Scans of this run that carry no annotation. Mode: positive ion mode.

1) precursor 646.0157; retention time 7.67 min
> pk 162.053 0.077
> pk 171.073 0.049
> pk 176.069 0.054
> pk 301.919 0.057
> pk 317.071 0.053
> pk 385.022 0.059
> pk 464.879 0.049
> pk 522.949 0.065
> pk 601.649 0.049
> pk 644.012 1.000

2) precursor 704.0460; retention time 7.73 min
> pk 84.061 0.056
> pk 84.080 0.068
> pk 394.028 0.056
> pk 398.894 0.052
> pk 431.164 0.048
> pk 451.936 0.048
> pk 602.012 0.111
> pk 639.959 0.048
> pk 644.010 1.000
> pk 645.014 0.185

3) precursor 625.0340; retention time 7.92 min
> pk 393.971 0.028
> pk 413.978 0.017
> pk 455.990 0.022
> pk 475.993 0.032
> pk 477.991 0.065
> pk 540.007 0.114
> pk 541.008 0.027
> pk 558.018 0.043
> pk 622.029 1.000
> pk 623.032 0.317

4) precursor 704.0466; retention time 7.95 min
> pk 235.865 0.048
> pk 371.161 0.043
> pk 393.923 0.053
> pk 486.854 0.047
> pk 559.096 0.054
> pk 602.017 0.088
> pk 603.009 0.046
> pk 622.039 0.097
> pk 644.016 1.000
> pk 645.010 0.309

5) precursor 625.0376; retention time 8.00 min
> pk 393.972 0.029
> pk 413.978 0.020
> pk 455.987 0.027
> pk 475.993 0.025
> pk 477.990 0.049
> pk 540.007 0.120
> pk 541.010 0.026
> pk 558.015 0.035
> pk 622.029 1.000
> pk 623.032 0.298

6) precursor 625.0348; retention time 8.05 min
> pk 393.968 0.037
> pk 413.975 0.022
> pk 455.987 0.022
> pk 475.994 0.032
> pk 477.991 0.049
> pk 540.007 0.121
> pk 541.008 0.035
> pk 558.019 0.039
> pk 622.029 1.000
> pk 623.031 0.296

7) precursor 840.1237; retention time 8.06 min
> pk 195.083 0.058
> pk 440.196 0.054
> pk 449.798 0.061
> pk 629.967 0.055
> pk 644.011 1.000
> pk 645.005 0.135
> pk 713.962 0.103

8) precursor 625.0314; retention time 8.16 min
> pk 393.970 0.031
> pk 415.974 0.021
> pk 455.982 0.022
> pk 475.991 0.033
> pk 477.991 0.044
> pk 540.006 0.128
> pk 541.006 0.023
> pk 558.014 0.029
> pk 622.028 1.000
> pk 623.031 0.329

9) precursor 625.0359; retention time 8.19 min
> pk 393.968 0.026
> pk 415.972 0.023
> pk 455.987 0.027
> pk 475.994 0.027
> pk 477.991 0.045
> pk 540.007 0.111
> pk 541.008 0.036
> pk 558.018 0.033
> pk 622.029 1.000
> pk 623.033 0.306

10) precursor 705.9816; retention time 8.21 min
> pk 248.812 0.046
> pk 307.982 0.051
> pk 466.828 0.051
> pk 474.852 0.044
> pk 602.037 0.045
> pk 622.022 0.112
> pk 644.009 1.000
> pk 644.150 0.043
> pk 645.018 0.138
> pk 705.988 0.230

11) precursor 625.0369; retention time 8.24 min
> pk 393.970 0.031
> pk 415.975 0.019
> pk 455.987 0.032
> pk 475.993 0.028
> pk 477.989 0.058
> pk 540.005 0.131
> pk 541.008 0.031
> pk 558.019 0.039
> pk 622.030 1.000
> pk 623.032 0.318

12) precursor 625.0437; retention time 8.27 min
> pk 331.954 0.020
> pk 393.971 0.030
> pk 455.987 0.032
> pk 475.993 0.031
> pk 477.990 0.051
> pk 540.006 0.134
> pk 541.011 0.036
> pk 558.017 0.042
> pk 622.029 1.000
> pk 623.031 0.324

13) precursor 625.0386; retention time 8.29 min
> pk 393.971 0.031
> pk 415.974 0.019
> pk 455.986 0.021
> pk 475.994 0.021
> pk 477.991 0.043
> pk 540.006 0.125
> pk 541.011 0.026
> pk 558.017 0.040
> pk 622.029 1.000
> pk 623.032 0.293

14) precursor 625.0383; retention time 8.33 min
> pk 393.970 0.029
> pk 413.978 0.019
> pk 455.986 0.025
> pk 475.995 0.026
> pk 477.990 0.047
> pk 540.006 0.135
> pk 541.008 0.030
> pk 558.015 0.037
> pk 622.029 1.000
> pk 623.032 0.311

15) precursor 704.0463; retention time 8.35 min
> pk 265.994 0.049
> pk 284.128 0.054
> pk 354.905 0.057
> pk 379.834 0.055
> pk 435.181 0.055
> pk 602.030 0.076
> pk 643.925 0.067
> pk 644.016 1.000
> pk 645.016 0.245
> pk 686.963 0.052

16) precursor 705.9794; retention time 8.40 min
> pk 438.895 0.042
> pk 516.902 0.041
> pk 602.015 0.039
> pk 617.966 0.038
> pk 622.029 0.126
> pk 644.011 1.000
> pk 645.008 0.127
> pk 685.965 0.089
> pk 690.014 0.034
> pk 705.980 0.292

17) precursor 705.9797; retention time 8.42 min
> pk 135.944 0.039
> pk 152.053 0.039
> pk 257.149 0.051
> pk 582.021 0.039
> pk 602.034 0.067
> pk 622.035 0.170
> pk 644.009 1.000
> pk 645.012 0.132
> pk 685.971 0.092
> pk 705.983 0.117

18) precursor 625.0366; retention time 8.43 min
> pk 331.954 0.021
> pk 393.972 0.035
> pk 455.989 0.032
> pk 475.996 0.035
> pk 477.988 0.061
> pk 540.007 0.130
> pk 541.010 0.033
> pk 558.015 0.040
> pk 622.029 1.000
> pk 623.032 0.312

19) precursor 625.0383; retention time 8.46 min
> pk 331.952 0.021
> pk 393.973 0.030
> pk 455.989 0.025
> pk 475.995 0.029
> pk 477.991 0.049
> pk 540.008 0.115
> pk 541.010 0.027
> pk 558.016 0.035
> pk 622.029 1.000
> pk 623.032 0.287

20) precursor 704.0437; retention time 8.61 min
> pk 272.941 0.045
> pk 337.010 0.055
> pk 338.956 0.056
> pk 376.861 0.055
> pk 499.991 0.045
> pk 581.993 0.045
> pk 602.017 0.084
> pk 644.008 1.000
> pk 645.015 0.224
> pk 646.027 0.060

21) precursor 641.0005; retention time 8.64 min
> pk 197.968 0.252
> pk 298.910 0.265
> pk 326.960 0.372
> pk 417.801 0.262
> pk 518.906 0.272
> pk 524.190 0.324
> pk 602.032 1.000
> pk 604.027 0.265

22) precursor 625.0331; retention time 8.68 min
> pk 393.971 0.029
> pk 413.977 0.022
> pk 455.988 0.023
> pk 475.995 0.023
> pk 477.989 0.047
> pk 540.007 0.121
> pk 541.009 0.027
> pk 558.015 0.044
> pk 622.029 1.000
> pk 623.033 0.296

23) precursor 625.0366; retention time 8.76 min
> pk 393.970 0.030
> pk 415.974 0.020
> pk 455.985 0.023
> pk 475.992 0.030
> pk 477.992 0.043
> pk 540.007 0.114
> pk 541.009 0.031
> pk 558.016 0.039
> pk 622.029 1.000
> pk 623.032 0.316

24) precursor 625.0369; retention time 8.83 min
> pk 331.953 0.019
> pk 393.970 0.033
> pk 455.990 0.020
> pk 475.993 0.034
> pk 477.990 0.052
> pk 540.006 0.136
> pk 541.012 0.026
> pk 558.016 0.044
> pk 622.029 1.000
> pk 623.032 0.336

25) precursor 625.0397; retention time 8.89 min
> pk 393.968 0.031
> pk 413.976 0.021
> pk 455.987 0.024
> pk 475.996 0.027
> pk 477.989 0.050
> pk 540.005 0.124
> pk 541.012 0.025
> pk 558.016 0.043
> pk 622.027 1.000
> pk 623.030 0.309

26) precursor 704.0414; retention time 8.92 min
> pk 394.038 0.044
> pk 434.968 0.049
> pk 436.844 0.043
> pk 451.006 0.040
> pk 471.140 0.039
> pk 602.031 0.067
> pk 604.779 0.041
> pk 644.008 1.000
> pk 645.015 0.206
> pk 670.862 0.046

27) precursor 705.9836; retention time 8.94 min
> pk 86.097 0.059
> pk 442.789 0.044
> pk 458.767 0.042
> pk 519.105 0.047
> pk 549.584 0.046
> pk 602.016 0.073
> pk 622.043 0.069
> pk 644.012 1.000
> pk 645.010 0.148
> pk 705.977 0.224

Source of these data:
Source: Staphylococcus aureus
Instrument: impact
Method: positive polarity, MS2
Time: 3.0 h
Medium: CA-MHB
Strain: LAC
Project: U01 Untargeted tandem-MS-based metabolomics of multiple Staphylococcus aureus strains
